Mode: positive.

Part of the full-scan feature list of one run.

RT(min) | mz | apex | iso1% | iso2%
12.86 | 471.247 | 2.5e1 | - | -
12.87 | 839.484 | 2.7e1 | - | -
12.92 | 335.263 | 4.1e1 | - | -
12.92 | 489.263 | 3.1e1 | - | -
12.94 | 338.278 | 8.9e1 | - | -
12.95 | 565.207 | 4.1e1 | - | -
12.96 | 334.308 | 3.8e1 | - | -
12.96 | 588.371 | 2.4e1 | - | -
12.97 | 473.265 | 4.7e1 | - | -
12.97 | 812.467 | 3.9e1 | - | -
12.97 | 334.313 | 3.3e1 | - | -
12.98 | 491.275 | 6.2e1 | - | -
12.98 | 580.323 | 2.4e1 | - | -
12.99 | 338.281 | 8.8e1 | - | -
12.99 | 839.495 | 3.3e1 | - | -
12.99 | 497.310 | 2.8e1 | - | -
13.00 | 184.987 | 4.4e1 | - | -
13.00 | 713.484 | 2.9e1 | - | -
13.00 | 829.428 | 2.3e1 | - | -
13.01 | 747.433 | 8.4e1 | 55 | -
13.01 | 890.548 | 8.5e1 | 57 | -
13.01 | 335.259 | 6.6e1 | - | -
13.01 | 749.417 | 3.0e1 | - | -
13.02 | 465.716 | 5.5e1 | - | -
13.02 | 271.084 | 3.6e1 | - | -
13.02 | 563.213 | 2.1e1 | - | -
13.03 | 659.364 | 9.7e1 | - | -
13.03 | 874.531 | 9.4e1 | 35 | -
13.03 | 139.991 | 5.1e1 | - | -
13.03 | 660.376 | 3.8e1 | - | -
13.04 | 531.273 | 7.6e1 | - | -
13.04 | 466.218 | 5.6e1 | 69 | -
13.04 | 693.456 | 4.9e1 | - | -
13.04 | 719.360 | 2.3e1 | 96 | -
13.06 | 140.991 | 2.5e1 | - | -
13.06 | 111.519 | 4.6e1 | - | -
13.06 | 713.473 | 2.5e1 | - | -
13.06 | 901.968 | 2.2e1 | 94 | -
13.06 | 927.442 | 2.1e1 | - | -
13.07 | 839.507 | 4.3e1 | - | -
13.07 | 660.363 | 3.0e1 | - | -
13.07 | 892.562 | 2.1e1 | - | -
13.09 | 186.978 | 2.4e1 | - | -
13.10 | 742.474 | 3.4e1 | - | -
13.11 | 141.983 | 3.6e1 | - | -
13.12 | 747.436 | 7.6e1 | - | -
13.12 | 493.178 | 2.8e1 | - | -
13.12 | 182.972 | 2.3e1 | - | -
13.12 | 335.153 | 2.3e1 | - | -
13.12 | 532.403 | 7.1e1 | - | -
13.12 | 140.995 | 2.4e1 | - | -
13.13 | 891.540 | 4.8e1 | - | -
13.14 | 418.239 | 4.4e1 | - | -
13.14 | 839.496 | 3.6e1 | - | -
13.14 | 682.338 | 2.8e1 | 61 | -
13.14 | 243.886 | 2.7e1 | - | -
13.15 | 353.272 | 9.7e1 | 31 | -
13.15 | 926.439 | 2.2e1 | - | -
13.15 | 1307.751 | 2.1e1 | - | -
13.16 | 353.266 | 8.8e1 | - | -
13.16 | 261.224 | 3.7e1 | - | -
13.16 | 354.270 | 3.5e1 | - | -
13.17 | 184.986 | 4.6e1 | - | -
13.17 | 279.199 | 4.2e1 | - | -
13.17 | 143.961 | 4.1e1 | - | -
13.17 | 458.232 | 3.2e1 | - | -
13.18 | 840.500 | 2.5e1 | - | -
13.19 | 870.509 | 3.8e1 | - | -
13.21 | 436.259 | 3.6e1 | - | -
13.21 | 140.993 | 3.0e1 | - | -
13.22 | 489.164 | 3.0e1 | - | -
13.23 | 925.422 | 3.7e1 | - | -
13.23 | 419.265 | 3.7e1 | - | -
13.23 | 143.959 | 3.5e1 | - | -
13.23 | 339.281 | 2.9e1 | - | -
13.24 | 458.244 | 5.9e1 | - | -
13.24 | 591.095 | 2.3e1 | - | -
13.24 | 927.417 | 2.1e1 | - | -
13.25 | 141.961 | 3.3e1 | - | -
13.26 | 263.238 | 9.1e1 | - | -
13.27 | 489.171 | 3.4e1 | - | -
13.27 | 245.228 | 2.3e1 | - | -
13.27 | 840.492 | 2.3e1 | - | -
13.29 | 515.320 | 2.5e1 | - | -
13.31 | 335.259 | 2.3e1 | 22 | -
13.34 | 140.997 | 3.0e1 | - | -
13.34 | 182.962 | 2.3e1 | - | -
13.35 | 112.516 | 2.7e1 | - | -
13.37 | 353.271 | 7.7e1 | 29 | -
13.38 | 353.264 | 7.9e1 | - | -
13.38 | 749.432 | 2.3e1 | - | -
13.38 | 545.389 | 2.3e1 | - | -
13.39 | 186.980 | 2.4e1 | - | -
13.39 | 779.457 | 5.1e1 | - | -
13.39 | 110.017 | 2.5e1 | - | -
13.41 | 491.272 | 4.3e1 | - | -
13.41 | 418.245 | 2.8e1 | - | -
13.42 | 182.968 | 2.8e1 | - | -
13.42 | 973.423 | 2.7e1 | - | -
13.42 | 939.497 | 2.6e1 | - | -
13.43 | 542.191 | 2.4e1 | - | -
13.44 | 540.190 | 6.4e1 | - | -
13.45 | 917.516 | 8.4e1 | 51 | 19
13.45 | 376.320 | 2.8e1 | - | -
13.45 | 115.966 | 2.5e1 | - | -
13.45 | 839.497 | 4.4e1 | 42 | -
13.46 | 101.069 | 2.4e1 | - | -
13.47 | 291.609 | 3.2e1 | - | -
13.48 | 1019.443 | 2.9e1 | - | -
13.48 | 186.977 | 2.7e1 | - | -
13.48 | 145.955 | 2.1e1 | - | -
13.49 | 988.528 | 4.8e1 | - | -
13.49 | 339.291 | 2.1e1 | - | -
13.50 | 1025.466 | 2.3e1 | - | -
13.50 | 271.093 | 4.9e1 | - | -
13.50 | 580.217 | 2.2e1 | - | -
13.52 | 839.501 | 4.1e1 | - | -
13.52 | 467.264 | 3.6e1 | - | -
13.52 | 464.210 | 3.5e1 | - | -
13.53 | 711.204 | 7.5e1 | - | -
13.54 | 578.189 | 5.0e1 | - | -
13.54 | 888.535 | 4.5e1 | 70 | -
13.54 | 511.725 | 3.7e1 | - | -
13.55 | 540.190 | 8.7e1 | - | -
13.55 | 313.267 | 6.6e1 | - | -
13.55 | 304.976 | 5.5e1 | - | -
13.55 | 509.285 | 4.2e1 | - | -
13.55 | 270.597 | 2.9e1 | - | -
13.56 | 529.384 | 9.3e1 | 41 | -
13.56 | 537.193 | 4.9e1 | - | -
13.56 | 539.692 | 2.7e1 | - | -
13.56 | 712.209 | 2.5e1 | - | -
13.56 | 143.961 | 4.9e1 | - | -
13.56 | 1019.465 | 3.2e1 | - | -
13.56 | 1505.717 | 2.6e1 | - | -
13.56 | 781.314 | 2.1e1 | - | -
13.56 | 339.293 | 2.1e1 | - | -
13.57 | 1023.447 | 6.6e1 | - | -
13.57 | 947.521 | 6.1e1 | 53 | -
13.57 | 467.260 | 3.3e1 | - | -
13.57 | 1025.439 | 2.7e1 | - | -
13.57 | 617.419 | 2.7e1 | - | -
13.57 | 600.414 | 2.5e1 | - | -
13.57 | 968.538 | 2.4e1 | - | -
13.57 | 747.424 | 2.2e1 | - | -
13.58 | 313.261 | 6.3e1 | - | -
13.58 | 491.276 | 5.8e1 | - | -
13.58 | 989.531 | 3.8e1 | - | -
13.58 | 449.256 | 2.5e1 | - | -
13.58 | 521.231 | 2.3e1 | - | -
13.59 | 290.609 | 8.4e1 | 34 | -
13.59 | 633.418 | 3.5e1 | - | -
13.59 | 705.338 | 2.3e1 | - | -
13.59 | 641.122 | 2.1e1 | - | -
13.59 | 313.906 | 2.1e1 | - | -
13.60 | 536.185 | 4.2e1 | - | -
13.60 | 507.264 | 3.4e1 | - | -
13.60 | 948.539 | 3.3e1 | 42 | -
13.60 | 1504.742 | 2.9e1 | - | -
13.60 | 112.518 | 2.3e1 | - | -
13.61 | 918.523 | 6.1e1 | - | -
13.61 | 270.595 | 3.2e1 | - | -
13.61 | 300.976 | 3.1e1 | - | -
13.61 | 182.963 | 3.1e1 | - | -
13.61 | 991.558 | 2.8e1 | - | -
13.61 | 691.438 | 2.6e1 | - | -
13.61 | 578.197 | 4.4e1 | - | -
13.61 | 780.320 | 3.5e1 | 54 | -
13.61 | 513.227 | 2.1e1 | - | -
13.62 | 537.189 | 6.2e1 | 49 | -
13.62 | 512.227 | 5.2e1 | 37 | -
13.62 | 511.730 | 4.8e1 | - | -
13.62 | 713.201 | 4.3e1 | - | -
13.62 | 580.207 | 3.2e1 | - | -
13.62 | 639.129 | 3.0e1 | - | -
13.62 | 1009.506 | 2.5e1 | - | -
13.62 | 1121.412 | 2.1e1 | - | -
13.65 | 435.249 | 3.4e1 | - | -
13.65 | 543.184 | 2.7e1 | - | -
13.65 | 1020.450 | 2.5e1 | - | -
13.66 | 528.324 | 2.9e1 | - | -
13.66 | 140.996 | 2.9e1 | - | -
13.67 | 304.973 | 6.1e1 | - | -
13.67 | 271.097 | 4.6e1 | - | -
13.67 | 673.433 | 3.0e1 | - | -
13.67 | 115.965 | 2.5e1 | - | -
13.67 | 542.189 | 3.8e1 | - | -
13.67 | 639.114 | 2.9e1 | - | -
13.67 | 141.983 | 2.8e1 | - | -
13.68 | 615.404 | 2.4e1 | - | -
13.69 | 691.419 | 3.9e1 | - | -
13.69 | 939.493 | 3.3e1 | - | -
13.69 | 538.184 | 3.2e1 | - | -
13.69 | 600.418 | 2.4e1 | - | -
13.70 | 243.888 | 2.5e1 | - | -
13.70 | 182.962 | 2.5e1 | - | -
13.70 | 112.516 | 2.5e1 | - | -
13.71 | 839.506 | 5.3e1 | 52 | -
13.72 | 277.219 | 4.4e1 | - | -
13.72 | 143.962 | 3.9e1 | - | -
